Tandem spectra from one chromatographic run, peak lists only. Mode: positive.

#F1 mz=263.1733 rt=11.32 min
<pre>
198.7828 <19>
219.1346 <20>
235.0896 <18>
255.0608 <22>
256.0693 <22>
261.1310 <100>
</pre>

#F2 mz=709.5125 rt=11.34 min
<pre>
135.0496 <6>
137.0947 <5>
226.9523 <11>
251.1612 <8>
263.1293 <9>
336.9324 <6>
342.9016 <6>
435.3218 <5>
457.2238 <6>
479.2671 <14>
481.2610 <5>
494.5628 <6>
496.2600 <6>
645.4852 <5>
663.4943 <8>
706.4749 <10>
707.4236 <100>
707.5080 <14>
</pre>

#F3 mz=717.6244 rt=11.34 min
<pre>
158.9610 <41>
226.9538 <36>
251.1598 <40>
268.9455 <18>
379.2209 <20>
422.2117 <19>
430.9137 <19>
435.3087 <25>
472.2727 <19>
478.3553 <18>
489.3192 <100>
490.3187 <35>
491.3204 <18>
517.3503 <31>
518.3477 <22>
697.4415 <50>
698.4564 <30>
715.4557 <22>
</pre>

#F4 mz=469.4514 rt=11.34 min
<pre>
119.0815 <36>
132.9901 <32>
200.9446 <34>
226.9683 <46>
242.9156 <35>
277.2787 <34>
284.2677 <39>
336.9310 <45>
347.9427 <34>
399.3256 <44>
420.3166 <37>
466.3196 <53>
466.5323 <92>
466.8107 <85>
467.0931 <44>
467.3665 <34>
467.5350 <100>
467.7858 <43>
</pre>

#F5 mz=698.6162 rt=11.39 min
<pre>
158.9644 <12>
226.9493 <100>
235.1327 <12>
252.1363 <12>
294.9446 <20>
341.1766 <12>
362.9307 <17>
429.8528 <15>
430.9107 <44>
498.8960 <25>
566.8883 <37>
634.8853 <16>
669.4586 <15>
689.9743 <13>
695.4716 <14>
695.5104 <15>
696.5040 <16>
697.0214 <12>
</pre>

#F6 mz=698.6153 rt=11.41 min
<pre>
158.9629 <67>
226.9510 <100>
243.1397 <28>
284.1017 <20>
293.1339 <19>
294.9373 <18>
362.9272 <22>
430.9126 <78>
462.7821 <19>
498.8975 <34>
539.2832 <19>
561.1181 <20>
566.8879 <43>
634.8685 <61>
695.4579 <25>
695.5355 <19>
696.4393 <30>
696.4567 <32>
</pre>

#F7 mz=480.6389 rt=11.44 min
<pre>
115.9646 <53>
141.1628 <59>
144.9064 <83>
163.1499 <51>
226.9510 <56>
240.2409 <56>
242.2778 <59>
243.9409 <57>
256.2668 <99>
256.2938 <100>
282.3158 <59>
308.8971 <53>
345.2355 <83>
437.3571 <59>
445.2875 <61>
478.5526 <50>
478.7746 <69>
</pre>

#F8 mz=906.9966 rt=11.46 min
<pre>
158.9626 <19>
226.9494 <100>
259.0522 <11>
294.9437 <13>
362.9172 <34>
363.9358 <18>
430.9177 <19>
469.3630 <13>
494.5606 <16>
498.8958 <15>
555.3388 <12>
566.8804 <39>
625.2794 <12>
634.8748 <73>
770.8447 <32>
903.5982 <19>
904.5342 <15>
904.5878 <14>
</pre>

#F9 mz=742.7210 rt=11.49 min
<pre>
158.9654 <61>
191.1040 <68>
226.9509 <96>
242.2811 <63>
294.9359 <100>
315.3345 <64>
332.9675 <64>
437.3282 <79>
456.2686 <66>
470.3485 <89>
515.3356 <85>
516.3362 <68>
601.3661 <70>
606.4720 <80>
673.4319 <70>
699.4896 <70>
702.8726 <84>
740.5454 <70>
</pre>

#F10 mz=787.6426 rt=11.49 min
<pre>
122.0954 <6>
149.1290 <5>
226.9500 <27>
251.1625 <12>
312.0074 <5>
362.9215 <5>
491.3351 <25>
492.3369 <11>
495.5637 <7>
518.3522 <9>
583.8820 <6>
619.4278 <5>
709.3846 <6>
719.5081 <100>
720.5089 <43>
721.5158 <7>
757.0260 <6>
785.6313 <10>
</pre>

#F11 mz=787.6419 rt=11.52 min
<pre>
226.9519 <27>
227.9533 <8>
251.1657 <8>
339.2141 <12>
430.9173 <16>
491.3369 <24>
491.4256 <10>
492.3435 <15>
517.3545 <11>
518.3521 <9>
584.9183 <9>
689.4590 <15>
719.5066 <100>
720.5098 <76>
721.5143 <24>
722.5321 <8>
785.4925 <10>
785.5430 <9>
</pre>

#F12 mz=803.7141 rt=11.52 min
<pre>
158.9643 <100>
226.9519 <92>
251.1619 <50>
252.1646 <47>
362.9274 <71>
375.2234 <33>
434.2930 <34>
461.2674 <57>
498.9014 <74>
517.3514 <50>
557.3918 <44>
561.3500 <52>
566.8843 <44>
590.3746 <54>
634.8582 <38>
720.5212 <40>
730.4833 <36>
736.6538 <33>
</pre>

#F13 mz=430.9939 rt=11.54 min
<pre>
158.9631 <16>
163.1105 <4>
165.0894 <7>
205.1268 <5>
226.9517 <100>
227.9551 <4>
362.9255 <7>
429.3737 <27>
</pre>

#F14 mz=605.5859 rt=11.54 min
<pre>
200.9491 <46>
207.1468 <43>
282.3234 <43>
310.3547 <42>
377.9338 <39>
379.2348 <37>
388.6514 <43>
472.9894 <48>
492.5859 <41>
500.8663 <37>
508.4033 <37>
510.5638 <47>
518.3815 <72>
571.3956 <42>
602.4738 <40>
603.4227 <100>
603.4621 <63>
603.6182 <41>
</pre>

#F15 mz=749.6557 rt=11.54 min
<pre>
158.9622 <5>
226.9504 <5>
335.2206 <7>
363.2139 <4>
693.3455 <5>
709.3823 <100>
710.3852 <45>
711.3798 <48>
712.3843 <22>
</pre>

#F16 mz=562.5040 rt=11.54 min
<pre>
147.0926 <6>
158.9629 <14>
187.1200 <6>
226.9514 <24>
284.1024 <100>
285.1032 <9>
286.0995 <24>
287.1057 <7>
294.9426 <7>
362.9226 <17>
362.9853 <7>
375.2498 <7>
425.1430 <7>
430.9115 <10>
559.3789 <14>
560.1257 <9>
560.5215 <6>
560.5818 <7>
</pre>

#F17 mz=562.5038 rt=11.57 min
<pre>
151.1455 <14>
158.9651 <35>
226.9478 <27>
281.9049 <15>
284.1012 <100>
285.1071 <26>
286.1004 <63>
294.9369 <20>
362.9259 <42>
375.2490 <15>
430.9116 <31>
496.1687 <13>
499.4455 <13>
559.3749 <30>
559.5623 <14>
560.3768 <16>
560.4332 <13>
560.4838 <18>
</pre>

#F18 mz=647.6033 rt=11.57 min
<pre>
147.1188 <16>
158.9653 <24>
211.0537 <18>
217.9202 <17>
226.9521 <22>
407.2740 <21>
449.2650 <16>
478.3635 <25>
507.3723 <20>
518.3933 <27>
535.3903 <15>
558.3949 <16>
559.3958 <100>
560.3928 <29>
611.4105 <19>
629.4799 <22>
645.4766 <30>
645.5496 <21>
</pre>

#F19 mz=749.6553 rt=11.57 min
<pre>
226.9515 <12>
251.1631 <16>
291.1968 <7>
335.2184 <7>
363.2110 <20>
364.2121 <10>
382.3950 <7>
385.1668 <8>
489.3537 <11>
490.3512 <6>
603.3809 <7>
693.3536 <8>
709.3814 <100>
709.4446 <8>
710.3826 <90>
711.3781 <79>
712.3821 <40>
747.5061 <7>
</pre>

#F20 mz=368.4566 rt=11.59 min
<pre>
110.0839 <13>
130.1582 <41>
138.1225 <11>
144.1420 <10>
154.1847 <11>
159.1161 <9>
186.1818 <10>
220.1913 <12>
226.2175 <11>
228.1912 <10>
238.2621 <12>
252.8749 <10>
256.2599 <33>
268.2619 <11>
312.3262 <100>
313.3272 <10>
313.3625 <11>
366.4013 <10>
</pre>

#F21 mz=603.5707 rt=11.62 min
<pre>
137.0441 <44>
143.1157 <51>
190.0575 <50>
226.9504 <100>
252.8726 <53>
284.8499 <49>
291.1888 <49>
294.9449 <59>
301.1717 <45>
303.1399 <46>
313.2733 <49>
332.8336 <44>
362.9313 <78>
430.9239 <64>
488.7856 <51>
498.9023 <84>
600.5754 <45>
601.4741 <71>
</pre>

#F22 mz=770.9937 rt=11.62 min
<pre>
129.0660 <12>
137.1001 <12>
158.9628 <30>
226.9500 <100>
227.9549 <15>
294.9349 <14>
362.9220 <26>
363.9258 <17>
430.9174 <41>
494.5679 <20>
498.9042 <60>
530.3472 <12>
566.8819 <27>
568.8935 <13>
603.7300 <13>
634.8755 <36>
767.5856 <14>
768.4896 <13>
</pre>

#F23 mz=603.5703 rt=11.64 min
<pre>
164.9213 <32>
219.0555 <37>
226.9499 <100>
228.9520 <32>
235.1298 <50>
251.1325 <34>
317.2773 <29>
359.1726 <37>
403.2375 <30>
469.3665 <30>
469.9332 <38>
469.9806 <31>
472.4083 <32>
479.2712 <33>
534.9481 <31>
601.3012 <33>
601.4447 <48>
603.5614 <45>
</pre>

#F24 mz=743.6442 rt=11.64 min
<pre>
167.1470 <23>
195.1025 <22>
237.0622 <26>
251.1611 <37>
257.2101 <22>
283.1658 <26>
284.2350 <24>
358.2078 <21>
392.2207 <22>
433.3256 <21>
465.0926 <21>
470.3514 <38>
489.3549 <33>
515.3350 <62>
516.3376 <28>
517.3483 <100>
603.3835 <30>
617.3837 <27>
</pre>

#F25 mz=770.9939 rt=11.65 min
<pre>
158.9665 <35>
226.9499 <100>
275.1563 <8>
277.1769 <9>
281.0067 <7>
294.9425 <8>
320.8604 <9>
362.9268 <32>
402.9258 <8>
430.9126 <24>
498.9011 <52>
547.3574 <8>
566.8850 <21>
606.1713 <12>
634.8931 <16>
707.4379 <9>
768.5311 <14>
769.4532 <7>
</pre>

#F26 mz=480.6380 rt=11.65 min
<pre>
57.0679 <68>
184.8858 <59>
223.9898 <55>
227.1219 <53>
337.1929 <57>
343.1230 <36>
343.2160 <47>
345.2282 <48>
353.0889 <52>
371.1604 <100>
414.2200 <61>
416.3839 <40>
432.3609 <53>
447.0615 <47>
478.3724 <73>
</pre>

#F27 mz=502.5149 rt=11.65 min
<pre>
156.1452 <47>
182.9024 <35>
186.1272 <41>
226.9459 <83>
234.1360 <36>
298.9409 <39>
309.8422 <38>
388.8556 <34>
389.8517 <36>
390.3745 <36>
395.9222 <33>
402.3828 <34>
404.2331 <37>
432.9156 <32>
437.8027 <32>
440.1584 <35>
499.3655 <82>
500.5154 <100>
</pre>

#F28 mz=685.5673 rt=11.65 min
<pre>
97.0284 <53>
142.1315 <50>
158.9652 <56>
161.1380 <58>
226.9508 <100>
237.1419 <63>
245.9686 <57>
251.1577 <51>
263.1364 <55>
301.2073 <51>
362.9464 <53>
375.2527 <53>
463.3347 <51>
599.1755 <56>
615.4913 <57>
621.4743 <81>
683.5085 <53>
685.5682 <52>
</pre>

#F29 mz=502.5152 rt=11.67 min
<pre>
158.9612 <35>
184.8907 <100>
226.9505 <56>
227.9501 <42>
236.1105 <42>
248.1238 <33>
252.2282 <32>
281.1104 <32>
362.9277 <32>
363.9330 <57>
364.9283 <38>
414.3828 <36>
415.2461 <34>
439.1427 <41>
454.5530 <42>
458.9762 <32>
499.3688 <88>
500.5196 <68>
</pre>

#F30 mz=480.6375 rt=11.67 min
<pre>
109.0984 <100>
158.9604 <68>
243.9381 <68>
312.8094 <68>
328.3647 <81>
338.1548 <74>
413.2615 <83>
413.2979 <72>
436.3427 <66>
440.8103 <72>
478.2571 <75>
</pre>

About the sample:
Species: Cyanobacteria
MS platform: maXis
Preparation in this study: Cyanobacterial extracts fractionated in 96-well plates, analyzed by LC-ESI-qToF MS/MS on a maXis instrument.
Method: LC-ESI-qToF MS/MS, maXis
Dataset: Cyanobacteria
